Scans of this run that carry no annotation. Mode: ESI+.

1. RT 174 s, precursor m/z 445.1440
107.022 66
131.024 159
135.019 221
145.041 169
159.021 149
191.051 173
239.090 447
240.092 94
249.075 92
267.088 286
295.083 999
296.088 164
313.095 85
344.180 67

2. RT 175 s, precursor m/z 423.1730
84.014 244
88.010 78
120.969 120
130.025 999
131.027 66
137.997 216
154.027 144
171.055 48
186.001 55
199.050 51
200.037 64
204.013 46
217.064 292
267.050 117

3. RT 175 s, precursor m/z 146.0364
89.011 39
90.018 55
91.025 999
92.028 46
111.997 20
113.002 43
116.022 31
117.031 699
118.039 700
119.041 78
121.991 30
132.989 21
144.020 31

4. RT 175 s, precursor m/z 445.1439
107.022 80
131.024 232
135.019 269
145.041 228
159.021 258
191.050 104
219.049 84
239.090 501
240.094 89
249.076 123
267.087 316
295.084 999
296.087 219
313.096 113

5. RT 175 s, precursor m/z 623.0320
289.931 72
331.944 96
351.949 59
393.963 174
413.972 120
415.967 123
455.982 148
457.979 59
475.988 177
477.986 325
540.003 870
541.006 96
558.015 296
623.031 999

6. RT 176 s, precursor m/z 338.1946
103.024 64
112.084 60
120.054 999
121.074 64
132.075 102
142.058 72
143.093 59
149.074 65
175.103 65
177.088 85
180.082 153
203.991 62
290.165 107
338.193 216

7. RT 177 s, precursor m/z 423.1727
84.014 257
120.969 289
130.024 999
131.027 129
137.998 553
154.028 144
186.003 106
204.013 111
217.064 269
230.123 109
239.068 93
249.040 82
267.051 219
290.147 178

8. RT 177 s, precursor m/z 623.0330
289.930 54
331.943 99
351.951 56
353.945 50
393.963 160
413.968 126
415.966 104
455.983 156
475.989 153
477.985 301
540.003 807
541.006 110
558.014 253
623.031 999

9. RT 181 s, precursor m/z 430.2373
81.039 42
84.049 31
86.066 37
99.016 57
102.063 82
115.012 132
123.091 198
159.042 402
160.047 42
176.070 34
216.105 999
217.108 136
242.121 55
430.233 87

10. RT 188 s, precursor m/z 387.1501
86.065 77
108.017 588
136.014 999
137.019 63
137.049 86
139.992 265
142.024 70
165.044 212
167.990 123
197.111 70
211.053 351
212.058 84
215.033 117
243.028 263

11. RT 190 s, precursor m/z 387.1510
108.017 465
111.995 84
136.015 999
137.018 60
139.992 401
140.995 48
165.044 113
167.989 195
169.021 50
193.041 56
197.019 49
211.053 198
215.030 127
243.027 297

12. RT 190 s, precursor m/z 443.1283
119.023 40
121.002 39
135.019 87
147.020 306
175.017 304
176.020 38
237.075 511
238.078 128
265.070 150
266.076 45
293.067 999
294.070 214
311.080 579
312.082 155

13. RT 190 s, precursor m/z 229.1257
77.007 33
91.025 64
109.072 45
130.976 23
140.026 151
141.028 31
142.052 34
143.061 24
165.045 34
167.039 999
168.041 85
185.051 443
213.043 29
227.125 23

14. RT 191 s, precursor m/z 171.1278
65.003 20
72.013 999
83.055 172
84.059 37
89.040 237
91.022 21
109.037 36
115.027 28
121.993 43
131.983 20
145.048 23
171.128 198

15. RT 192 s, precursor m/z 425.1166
120.056 105
147.020 448
157.081 102
175.018 333
183.127 99
205.113 107
237.073 901
238.077 246
241.124 117
265.072 211
293.067 999
294.070 164
423.190 208
423.229 225

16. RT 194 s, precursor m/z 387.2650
178.099 242
196.112 21
205.113 999
206.116 115

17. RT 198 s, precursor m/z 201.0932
67.021 103
79.023 40
81.040 108
91.025 276
93.040 177
94.045 45
95.020 50
95.057 999
96.059 42
109.074 184
119.059 165
137.071 125
184.092 119
185.099 62

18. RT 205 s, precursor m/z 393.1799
86.066 80
93.043 130
120.054 110
130.042 127
158.093 100
176.987 73
228.045 69
309.025 79
329.128 80
337.024 391
353.017 128
391.164 107
391.200 341
393.183 999

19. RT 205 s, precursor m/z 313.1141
86.067 185
93.041 139
105.042 131
109.072 95
132.080 97
148.989 101
171.070 137
171.094 132
199.094 112
209.061 489
213.054 410
311.130 105
311.169 108
313.115 999

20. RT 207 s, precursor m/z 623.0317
289.930 80
331.943 110
351.951 78
393.962 192
413.971 99
415.966 108
455.983 192
457.979 70
475.988 209
477.985 388
540.003 943
541.008 98
558.014 342
623.032 999

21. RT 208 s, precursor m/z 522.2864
131.024 57
175.053 64
188.054 58
269.033 101
293.126 69
296.141 80
299.134 69
321.118 63
341.093 84
349.175 76
419.233 57
519.293 109
520.308 76
522.287 999

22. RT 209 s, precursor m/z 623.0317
289.931 48
331.943 83
351.949 65
393.964 171
413.970 92
415.965 121
455.979 148
457.976 42
475.991 153
477.985 284
540.003 809
541.009 67
558.014 219
623.032 999

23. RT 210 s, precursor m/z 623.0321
289.931 60
331.944 89
351.951 87
353.944 53
393.963 158
413.971 134
415.967 122
455.984 186
475.989 202
477.985 341
540.004 781
541.007 88
558.015 287
623.032 999

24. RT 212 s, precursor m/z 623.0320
289.931 65
331.943 117
351.950 78
393.962 222
413.969 126
415.965 113
455.982 205
475.988 210
477.984 374
478.983 67
540.004 970
541.007 98
558.016 316
623.032 999

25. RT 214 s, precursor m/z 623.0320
289.930 51
331.943 100
351.950 64
393.963 165
413.971 133
415.966 105
455.983 184
457.977 58
475.992 172
477.987 333
540.004 928
541.005 110
558.016 324
623.033 999

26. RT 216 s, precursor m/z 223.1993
83.030 342
91.024 43
107.058 23
119.060 40
135.998 24
150.013 29
153.115 999
154.120 52
177.026 87
178.029 23
221.058 47
223.200 620

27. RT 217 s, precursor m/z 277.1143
68.965 33
86.977 21
104.991 45
110.981 173
115.012 474
116.015 21
128.993 160
133.025 306
138.978 325
139.982 28
156.990 30
157.027 999
158.031 44

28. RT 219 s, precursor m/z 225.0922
81.039 88
83.031 199
105.042 91
112.963 55
121.026 55
123.015 79
130.973 63
135.019 54
153.115 999
154.120 200
165.046 72
166.101 71
167.040 59
223.199 863

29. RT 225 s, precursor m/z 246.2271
70.033 49
88.046 114
95.056 38
102.062 73
106.059 95
119.059 34
121.079 43
163.125 33
180.153 44
202.202 33
228.215 171
229.219 35
244.189 276
246.227 999

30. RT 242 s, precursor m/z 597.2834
130.024 789
136.988 298
186.042 151
199.050 241
204.055 323
217.063 367
249.040 999
250.042 182
266.041 844
267.047 187
282.101 197
335.248 181
365.159 133
406.233 275

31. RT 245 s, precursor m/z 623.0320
289.932 51
331.945 106
351.948 60
393.963 169
413.970 97
415.965 89
455.983 138
457.979 55
475.989 193
477.984 359
540.003 866
541.005 86
558.015 272
623.032 999

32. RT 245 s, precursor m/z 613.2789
84.014 151
130.025 999
136.990 102
137.998 250
171.054 79
204.056 141
217.064 559
266.042 214
267.052 273
339.130 74
339.164 132
341.126 114
610.389 83
611.340 78

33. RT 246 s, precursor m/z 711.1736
84.999 69
115.013 172
147.021 44
213.021 999
214.025 115
325.188 39
335.217 30
351.166 33
351.201 33
367.165 37
425.118 269
426.124 74
674.601 50
708.432 35

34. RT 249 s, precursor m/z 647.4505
131.025 51
179.052 49
317.198 65
331.181 62
333.154 62
333.188 90
335.209 999
336.211 173
337.153 61
337.221 53
351.173 127
545.312 54
644.339 53
645.359 322

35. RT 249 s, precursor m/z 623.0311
289.933 47
331.943 84
351.951 63
393.963 154
413.970 101
415.965 115
455.984 136
457.978 50
475.990 166
477.986 296
540.003 852
541.006 108
558.014 250
623.031 999

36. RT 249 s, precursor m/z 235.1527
81.039 160
91.025 228
93.041 163
95.057 299
105.042 435
107.058 999
119.059 540
121.075 209
133.076 448
135.092 132
147.093 204
161.110 440
189.144 671
235.153 131

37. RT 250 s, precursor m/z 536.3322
86.069 41
104.079 193
124.976 52
184.053 999
185.056 55
265.124 50
287.073 117
295.138 56
351.171 41
449.282 56
500.309 46
518.322 200
519.325 48
533.310 42

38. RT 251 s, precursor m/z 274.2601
70.033 21
88.045 69
102.063 28
106.058 76
107.060 6
179.121 7
212.220 11
230.230 30
256.248 191
257.251 28
274.260 999

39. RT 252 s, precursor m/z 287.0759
133.039 126
152.995 675
153.998 43
161.038 270
162.042 22
167.011 36
242.041 464
243.045 58
270.038 331
271.043 40
285.062 999
287.076 105

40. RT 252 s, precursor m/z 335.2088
107.057 21
121.075 23
147.093 25
332.284 324
333.198 22
333.288 999
335.209 102

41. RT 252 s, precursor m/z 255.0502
97.034 22
103.026 110
107.057 25
109.039 26
109.073 24
119.060 23
131.024 58
131.060 27
147.019 23
151.013 24
152.995 541
159.094 22
181.044 24
255.050 999

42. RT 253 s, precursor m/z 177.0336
65.008 73
79.022 31
93.004 120
105.041 54
111.018 34
121.004 350
122.008 42
149.000 999
150.006 68
167.015 21

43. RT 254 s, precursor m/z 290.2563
88.046 214
118.060 101
122.055 36
228.216 22
242.232 999
243.235 118
272.245 60
290.256 358

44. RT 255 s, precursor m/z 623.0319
289.929 50
290.915 45
331.942 89
351.952 49
393.963 161
413.971 109
415.965 97
455.982 156
475.989 158
477.986 285
540.003 766
541.005 99
558.016 267
623.032 999

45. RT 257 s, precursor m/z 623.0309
289.930 53
331.942 63
341.129 113
351.948 58
393.963 128
413.971 103
415.967 124
455.982 138
475.990 140
477.986 266
540.004 783
541.009 76
558.015 249
623.031 999

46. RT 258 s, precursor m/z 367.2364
81.040 49
93.041 53
95.056 65
105.046 61
107.055 58
119.059 69
121.041 42
131.059 49
135.091 47
151.089 89
171.097 60
365.181 49
365.219 103
367.236 999

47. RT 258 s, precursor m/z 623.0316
331.944 112
341.127 89
351.951 63
353.946 48
393.962 180
413.970 112
415.964 126
455.983 192
475.990 169
477.983 287
540.004 856
541.005 97
558.015 249
623.031 999

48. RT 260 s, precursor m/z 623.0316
125.966 39
331.943 78
351.948 60
393.963 179
413.969 113
415.966 88
455.982 151
457.980 59
475.991 164
477.986 281
540.004 759
541.006 66
558.014 223
623.032 999

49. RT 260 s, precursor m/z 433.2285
98.957 67
107.057 39
121.076 62
133.077 56
136.037 999
137.039 103
149.109 40
154.989 59
161.110 41
164.995 47
172.999 55
261.208 42
335.245 91
414.283 57

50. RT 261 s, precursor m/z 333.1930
81.039 68
95.057 92
98.954 79
105.042 42
119.059 49
133.077 58
135.092 43
147.094 44
159.095 69
217.054 40
243.070 51
278.202 50
331.150 47
333.192 999

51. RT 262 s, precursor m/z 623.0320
277.202 89
311.170 65
335.207 149
351.952 64
393.964 189
413.970 100
415.965 120
455.983 158
475.989 174
477.986 239
540.003 823
541.006 77
558.015 270
623.032 999

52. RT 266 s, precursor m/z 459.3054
136.037 323
145.077 508
163.126 378
173.075 350
213.109 383
215.126 362
225.110 999
243.122 512
261.135 240
395.286 266
413.298 423
414.303 241
423.280 633
441.291 371

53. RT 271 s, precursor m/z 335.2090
91.026 51
93.041 48
95.057 80
119.058 48
121.037 43
133.076 52
147.091 76
148.100 45
173.110 62
175.090 54
317.201 52
333.162 59
333.191 82
335.208 999

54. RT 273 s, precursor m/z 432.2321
91.024 48
105.041 25
107.058 217
108.062 33
111.017 34
119.059 999
120.063 106
129.030 58
133.040 29
135.055 598
136.060 89
147.042 29
236.132 38

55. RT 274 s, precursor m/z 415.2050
91.025 78
107.057 153
119.059 999
120.063 117
133.040 48
135.055 121
164.996 44
205.032 77
297.063 364
298.069 45
299.081 25
391.135 31
409.148 27
413.273 61

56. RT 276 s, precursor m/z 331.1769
81.040 128
91.024 134
93.041 160
95.056 212
105.042 123
121.075 133
133.076 135
135.091 134
143.064 140
147.094 121
171.095 147
314.068 186
329.091 184
331.177 999

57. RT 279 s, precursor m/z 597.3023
81.039 29
95.056 44
98.955 63
109.074 32
121.075 26
154.987 140
173.000 43
245.210 32
261.022 42
263.222 71
335.064 38
337.263 999
338.266 268
339.269 27

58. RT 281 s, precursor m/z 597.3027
81.040 44
95.056 28
98.955 37
109.075 41
121.075 49
154.988 169
245.213 30
261.022 40
263.222 75
335.061 41
337.095 59
337.263 999
338.266 196
339.272 32

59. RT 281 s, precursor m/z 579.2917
81.038 104
107.058 59
154.988 295
245.213 60
265.075 63
267.142 99
333.200 115
335.208 141
337.095 999
337.264 227
338.095 253
339.103 79
577.332 111
577.367 122

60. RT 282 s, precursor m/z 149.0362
77.007 477
78.011 23
95.020 253
105.006 999
106.009 78
149.036 160

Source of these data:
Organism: Phylloporus arenicola
Mass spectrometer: impact HD
Study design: Wild mushroom fruiting bodies collected at a regional mushroom festival were profiled by untargeted LC-MS/MS to catalogue their metabolites. Samples are many different species with no treatment groups; blanks and QC runs are included.
Extract: methanol
Material: mushroom fruiting body tissue
Setting: wild collected, mushroom festival, rural
Title: Mount Pisgah Mushrooms 2019 Samples
Tags: Mushrooms, Mount Pisgah
